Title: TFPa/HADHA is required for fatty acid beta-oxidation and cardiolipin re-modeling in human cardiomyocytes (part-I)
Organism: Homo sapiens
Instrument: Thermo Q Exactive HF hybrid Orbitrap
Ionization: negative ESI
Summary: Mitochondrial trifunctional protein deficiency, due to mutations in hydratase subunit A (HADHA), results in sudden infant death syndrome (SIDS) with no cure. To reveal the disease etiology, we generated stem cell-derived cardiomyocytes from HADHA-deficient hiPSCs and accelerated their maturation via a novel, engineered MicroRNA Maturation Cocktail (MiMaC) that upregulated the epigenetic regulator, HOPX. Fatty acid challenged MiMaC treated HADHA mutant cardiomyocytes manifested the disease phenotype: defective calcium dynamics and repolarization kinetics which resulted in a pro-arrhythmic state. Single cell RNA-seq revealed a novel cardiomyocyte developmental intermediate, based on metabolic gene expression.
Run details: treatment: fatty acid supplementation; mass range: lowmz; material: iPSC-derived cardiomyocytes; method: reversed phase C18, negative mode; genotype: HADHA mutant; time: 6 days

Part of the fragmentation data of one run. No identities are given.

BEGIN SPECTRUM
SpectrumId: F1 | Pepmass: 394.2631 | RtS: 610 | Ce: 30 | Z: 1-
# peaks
82.810: 22
87.711: 21
90.253: 22
106.001: 24
111.871: 24
185.751: 25
195.522: 22
215.523: 44
215.544: 100
END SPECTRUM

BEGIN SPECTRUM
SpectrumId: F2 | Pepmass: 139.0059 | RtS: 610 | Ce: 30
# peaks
94.450: 4
96.959: 100
139.006: 40
END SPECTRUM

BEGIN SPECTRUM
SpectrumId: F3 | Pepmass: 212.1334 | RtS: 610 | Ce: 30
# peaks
92.049: 28
134.027: 6
136.042: 21
141.000: 30
146.096: 46
148.112: 100
156.012: 21
END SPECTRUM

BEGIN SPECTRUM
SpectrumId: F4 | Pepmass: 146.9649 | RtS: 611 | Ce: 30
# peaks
73.570: 100
89.248: 78
END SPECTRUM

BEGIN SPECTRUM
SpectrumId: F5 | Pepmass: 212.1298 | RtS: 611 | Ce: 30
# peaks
92.049: 29
136.043: 22
141.000: 30
146.096: 51
148.112: 100
156.012: 22
END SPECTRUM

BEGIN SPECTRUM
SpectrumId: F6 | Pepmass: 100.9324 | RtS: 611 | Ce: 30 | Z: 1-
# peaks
74.918: 1
100.932: 100
END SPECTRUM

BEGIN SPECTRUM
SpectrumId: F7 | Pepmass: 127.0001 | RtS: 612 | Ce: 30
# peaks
116.881: 100
END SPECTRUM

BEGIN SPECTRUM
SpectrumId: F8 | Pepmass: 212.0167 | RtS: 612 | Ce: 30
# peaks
92.049: 26
134.027: 6
136.043: 22
141.000: 28
146.097: 45
148.112: 100
156.012: 19
END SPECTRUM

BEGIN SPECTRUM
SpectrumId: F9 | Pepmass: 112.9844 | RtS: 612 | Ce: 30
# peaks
73.970: 83
80.971: 100
END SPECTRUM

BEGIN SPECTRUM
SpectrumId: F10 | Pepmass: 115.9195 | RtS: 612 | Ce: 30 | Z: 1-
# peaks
75.026: 5
89.013: 28
99.924: 13
115.920: 100
END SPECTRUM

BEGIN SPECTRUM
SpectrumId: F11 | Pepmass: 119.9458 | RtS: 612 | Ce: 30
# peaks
110.923: 85
115.868: 89
119.946: 100
END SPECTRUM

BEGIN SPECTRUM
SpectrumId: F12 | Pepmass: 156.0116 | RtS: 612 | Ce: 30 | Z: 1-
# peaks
78.972: 2
88.003: 2
92.049: 41
102.008: 1
117.032: 1
129.045: 1
144.025: 1
144.040: 1
156.011: 100
END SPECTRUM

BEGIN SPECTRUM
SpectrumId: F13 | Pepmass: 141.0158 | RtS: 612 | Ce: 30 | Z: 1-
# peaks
80.597: 100
86.104: 92
129.309: 100
END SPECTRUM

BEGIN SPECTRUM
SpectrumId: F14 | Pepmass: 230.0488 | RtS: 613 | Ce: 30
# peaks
168.037: 47
184.043: 100
217.950: 66
217.970: 53
END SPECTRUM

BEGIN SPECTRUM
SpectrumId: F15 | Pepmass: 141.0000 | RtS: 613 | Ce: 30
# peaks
141.019: 100
141.045: 90
END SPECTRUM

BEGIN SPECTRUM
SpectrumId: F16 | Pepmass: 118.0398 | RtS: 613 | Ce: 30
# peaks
91.029: 26
100.925: 14
118.040: 100
END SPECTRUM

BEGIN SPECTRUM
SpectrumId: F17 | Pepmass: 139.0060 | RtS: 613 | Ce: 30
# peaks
81.578: 3
96.959: 100
104.395: 5
117.309: 4
139.006: 41
END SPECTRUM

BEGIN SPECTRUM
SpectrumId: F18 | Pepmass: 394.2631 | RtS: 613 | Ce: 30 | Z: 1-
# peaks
70.821: 71
127.424: 68
129.367: 78
139.160: 85
171.047: 75
220.717: 100
END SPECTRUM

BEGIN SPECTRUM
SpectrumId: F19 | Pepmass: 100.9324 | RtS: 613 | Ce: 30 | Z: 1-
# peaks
99.925: 68
100.932: 100
END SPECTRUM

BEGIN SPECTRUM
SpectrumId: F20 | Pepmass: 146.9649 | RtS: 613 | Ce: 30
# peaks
70.892: 98
111.415: 100
114.577: 98
125.969: 97
139.569: 90
END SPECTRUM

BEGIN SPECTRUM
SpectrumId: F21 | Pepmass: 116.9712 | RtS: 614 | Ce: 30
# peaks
90.009: 12
99.925: 100
106.133: 5
END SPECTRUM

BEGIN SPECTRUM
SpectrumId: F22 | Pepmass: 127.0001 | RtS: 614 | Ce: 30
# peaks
71.037: 100
79.851: 97
87.662: 100
100.801: 95
108.164: 100
END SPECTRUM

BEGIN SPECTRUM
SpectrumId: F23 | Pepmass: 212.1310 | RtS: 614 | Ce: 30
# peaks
92.049: 27
134.027: 6
136.043: 20
141.000: 30
146.096: 45
148.112: 100
156.012: 22
END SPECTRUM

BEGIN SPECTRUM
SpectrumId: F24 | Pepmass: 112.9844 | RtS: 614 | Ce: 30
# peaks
80.531: 81
101.886: 70
105.719: 100
END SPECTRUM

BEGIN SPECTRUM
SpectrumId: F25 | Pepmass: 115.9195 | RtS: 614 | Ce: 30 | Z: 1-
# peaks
89.013: 32
99.925: 14
115.920: 100
END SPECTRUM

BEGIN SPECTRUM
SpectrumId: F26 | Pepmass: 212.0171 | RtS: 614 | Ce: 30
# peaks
92.049: 31
136.043: 25
141.000: 29
146.096: 47
148.112: 100
156.011: 19
END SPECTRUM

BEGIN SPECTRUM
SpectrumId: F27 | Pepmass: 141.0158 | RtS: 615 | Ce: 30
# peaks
97.265: 92
99.106: 79
110.205: 95
115.364: 100
116.236: 94
END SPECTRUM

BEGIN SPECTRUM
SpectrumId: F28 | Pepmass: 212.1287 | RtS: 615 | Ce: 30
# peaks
92.049: 29
136.043: 24
141.001: 34
146.096: 44
148.112: 100
156.011: 21
END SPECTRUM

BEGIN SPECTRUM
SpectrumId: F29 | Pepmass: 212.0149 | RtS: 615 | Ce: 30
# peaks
92.049: 31
134.027: 7
136.043: 24
141.000: 28
146.097: 50
148.112: 100
156.011: 20
END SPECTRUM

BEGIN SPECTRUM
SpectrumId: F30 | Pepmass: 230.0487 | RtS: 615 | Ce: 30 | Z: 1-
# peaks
80.037: 23
184.043: 100
219.163: 30
219.182: 26
END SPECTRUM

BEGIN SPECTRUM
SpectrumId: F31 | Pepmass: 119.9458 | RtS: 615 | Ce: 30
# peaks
110.298: 100
END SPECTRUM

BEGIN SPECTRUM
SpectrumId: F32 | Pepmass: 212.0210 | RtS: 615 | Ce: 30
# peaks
92.049: 26
134.027: 5
136.043: 21
141.000: 29
146.097: 45
148.112: 100
156.012: 19
END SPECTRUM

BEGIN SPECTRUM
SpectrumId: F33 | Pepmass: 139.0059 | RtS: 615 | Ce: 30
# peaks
96.959: 100
107.473: 3
116.564: 4
120.499: 3
133.849: 4
139.006: 31
END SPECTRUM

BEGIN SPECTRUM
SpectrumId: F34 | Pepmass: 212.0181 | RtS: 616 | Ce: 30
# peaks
92.049: 28
136.043: 20
141.001: 28
146.096: 43
148.112: 100
156.012: 21
END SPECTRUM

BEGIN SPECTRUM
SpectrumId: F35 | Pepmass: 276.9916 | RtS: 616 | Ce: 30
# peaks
112.985: 82
127.000: 100
127.037: 7
141.016: 8
END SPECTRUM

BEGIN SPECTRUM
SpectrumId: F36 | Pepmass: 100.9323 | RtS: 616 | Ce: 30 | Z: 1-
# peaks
99.925: 62
100.932: 100
END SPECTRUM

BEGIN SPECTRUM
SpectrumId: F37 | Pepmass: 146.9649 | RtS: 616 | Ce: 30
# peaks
101.836: 100
END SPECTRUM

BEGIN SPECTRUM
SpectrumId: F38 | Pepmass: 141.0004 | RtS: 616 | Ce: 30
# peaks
84.336: 100
98.970: 98
113.667: 94
END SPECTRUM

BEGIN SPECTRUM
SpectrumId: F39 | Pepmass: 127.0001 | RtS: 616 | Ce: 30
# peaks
97.053: 100
END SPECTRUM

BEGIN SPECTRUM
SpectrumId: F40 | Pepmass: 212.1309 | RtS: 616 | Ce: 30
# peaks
92.049: 29
136.043: 23
141.000: 32
146.096: 47
148.112: 100
156.012: 21
END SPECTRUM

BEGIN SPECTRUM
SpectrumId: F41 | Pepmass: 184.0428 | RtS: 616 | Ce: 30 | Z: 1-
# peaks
76.969: 6
78.985: 1
94.979: 4
96.108: 1
157.051: 1
164.016: 1
166.032: 13
182.027: 2
184.043: 100
END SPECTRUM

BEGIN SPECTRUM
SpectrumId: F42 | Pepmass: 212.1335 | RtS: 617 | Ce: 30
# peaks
92.049: 31
134.027: 6
136.043: 24
141.000: 33
146.096: 44
148.112: 100
156.011: 19
END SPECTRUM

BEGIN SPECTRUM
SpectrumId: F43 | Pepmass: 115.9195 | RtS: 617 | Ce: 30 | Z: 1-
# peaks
89.013: 35
99.924: 28
109.889: 6
115.919: 100
END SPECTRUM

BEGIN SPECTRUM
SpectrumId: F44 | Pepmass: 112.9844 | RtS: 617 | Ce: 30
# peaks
81.800: 97
89.473: 100
END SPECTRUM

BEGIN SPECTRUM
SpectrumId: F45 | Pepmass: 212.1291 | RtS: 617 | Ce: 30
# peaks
92.049: 31
136.043: 21
141.001: 29
146.097: 47
148.112: 100
156.012: 18
END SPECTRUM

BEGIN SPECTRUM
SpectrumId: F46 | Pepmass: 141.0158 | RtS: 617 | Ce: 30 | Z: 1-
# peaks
91.654: 96
94.731: 96
109.661: 100
END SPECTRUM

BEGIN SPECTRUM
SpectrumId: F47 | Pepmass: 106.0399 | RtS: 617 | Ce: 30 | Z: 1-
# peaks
78.752: 3
80.796: 3
90.009: 4
106.040: 100
END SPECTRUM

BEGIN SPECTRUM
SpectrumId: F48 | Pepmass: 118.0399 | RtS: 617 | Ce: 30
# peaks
91.029: 21
100.925: 14
118.040: 100
END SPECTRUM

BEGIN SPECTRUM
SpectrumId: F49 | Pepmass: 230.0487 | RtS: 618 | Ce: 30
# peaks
80.089: 41
184.043: 100
191.706: 53
220.367: 99
END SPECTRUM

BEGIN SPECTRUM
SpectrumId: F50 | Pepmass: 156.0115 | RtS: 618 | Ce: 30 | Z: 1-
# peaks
78.972: 2
79.980: 2
88.003: 5
92.049: 34
131.148: 1
156.011: 100
END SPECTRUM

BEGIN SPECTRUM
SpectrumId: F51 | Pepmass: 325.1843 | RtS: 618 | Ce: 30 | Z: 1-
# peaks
74.893: 1
92.927: 2
119.109: 1
125.843: 1
160.976: 1
161.010: 1
183.012: 4
325.184: 100
END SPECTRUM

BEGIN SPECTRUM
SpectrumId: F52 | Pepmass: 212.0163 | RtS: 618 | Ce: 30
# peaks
92.049: 30
134.027: 7
136.043: 20
141.000: 34
146.097: 46
148.112: 100
156.011: 21
END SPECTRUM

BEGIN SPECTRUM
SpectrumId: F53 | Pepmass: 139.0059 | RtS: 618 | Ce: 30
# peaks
96.959: 100
110.897: 5
116.839: 4
116.990: 4
139.006: 35
END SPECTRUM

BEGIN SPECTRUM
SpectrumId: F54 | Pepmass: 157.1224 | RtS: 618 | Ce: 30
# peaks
75.007: 11
89.013: 1
89.023: 4
93.053: 2
97.903: 1
98.938: 34
113.096: 1
113.925: 100
114.933: 5
130.040: 4
157.122: 52
END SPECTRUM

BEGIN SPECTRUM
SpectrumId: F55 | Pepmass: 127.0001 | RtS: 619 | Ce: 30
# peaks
91.190: 100
END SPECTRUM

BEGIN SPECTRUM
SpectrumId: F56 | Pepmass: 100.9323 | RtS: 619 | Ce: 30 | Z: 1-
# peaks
90.014: 1
100.932: 100
END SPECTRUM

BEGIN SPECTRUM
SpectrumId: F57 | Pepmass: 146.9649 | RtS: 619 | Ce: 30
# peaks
80.312: 100
END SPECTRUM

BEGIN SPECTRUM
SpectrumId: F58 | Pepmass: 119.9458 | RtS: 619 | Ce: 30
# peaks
79.029: 100
END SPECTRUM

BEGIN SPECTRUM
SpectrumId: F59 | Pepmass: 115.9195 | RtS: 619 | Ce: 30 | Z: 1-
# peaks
89.013: 51
99.925: 17
115.919: 100
END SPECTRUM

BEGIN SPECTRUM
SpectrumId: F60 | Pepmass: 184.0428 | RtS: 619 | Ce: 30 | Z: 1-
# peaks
76.969: 5
78.984: 1
94.979: 3
157.051: 1
164.017: 1
166.032: 13
182.027: 2
184.043: 100
END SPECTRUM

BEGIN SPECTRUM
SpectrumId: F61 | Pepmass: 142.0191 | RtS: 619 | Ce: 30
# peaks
134.646: 100
END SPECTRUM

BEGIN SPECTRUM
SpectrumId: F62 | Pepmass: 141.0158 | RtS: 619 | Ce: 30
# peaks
73.178: 82
75.009: 73
77.700: 80
91.641: 86
96.212: 82
97.089: 74
112.797: 100
133.497: 87
END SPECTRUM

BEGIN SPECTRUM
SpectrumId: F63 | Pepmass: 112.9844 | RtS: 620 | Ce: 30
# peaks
73.380: 100
84.039: 81
END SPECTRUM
